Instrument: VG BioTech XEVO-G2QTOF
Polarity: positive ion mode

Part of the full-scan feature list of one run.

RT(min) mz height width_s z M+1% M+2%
2.22 251.139 1.2e3 2 1 13 -
2.22 234.104 6.6e1 3 - - -
2.22 89.107 3.5e2 2 - - -
2.22 72.080 1.5e2 2 - - -
2.22 118.036 5.6e1 2 - - -
2.22 77.039 4.7e1 3 - - -
2.23 72.083 1.5e2 1 - - -
2.23 164.041 9.0e1 2 - - -
2.23 117.030 1.2e2 1 - - -
2.29 103.055 1.2e2 2 - - -
2.31 168.069 2.4e1 2 - - -
2.43 89.108 2.6e2 3 - - -
2.43 72.079 9.7e1 2 - - -
2.44 251.139 1.5e3 2 1 19 -
2.44 145.028 3.8e2 2 - - -
2.44 117.031 1.8e2 1 - - -
2.44 235.120 1.0e2 1 - - -
2.44 72.083 9.4e1 2 - - -
2.44 163.039 1.5e3 2 - - -
2.44 145.032 1.8e2 2 - - -
2.44 89.039 1.6e2 1 - - -
2.45 234.116 3.0e2 2 - - -
2.45 117.036 1.8e2 3 - - -
2.46 118.037 7.4e1 1 - - -
2.46 253.149 6.2e1 2 - - -
2.48 234.111 1.1e2 1 - - -
2.57 206.044 1.0e2 4 - - -
2.64 356.111 6.1e1 2 - - -
2.66 163.038 1.6e3 2 - - -
2.72 117.031 1.6e2 5 - - -
2.72 145.032 1.2e2 6 - - -
2.77 297.072 1.1e2 2 - - -
2.81 188.070 3.5e2 3 - - -
2.86 163.039 1.4e3 2 - - -
2.86 337.091 2.3e2 3 - - -
2.87 691.196 3.7e2 2 1 42 -
2.87 273.057 1.3e2 4 - - -
2.87 129.059 7.4e1 4 - - -
2.87 535.147 5.3e1 4 - - -
2.88 709.198 8.0e2 3 - - -
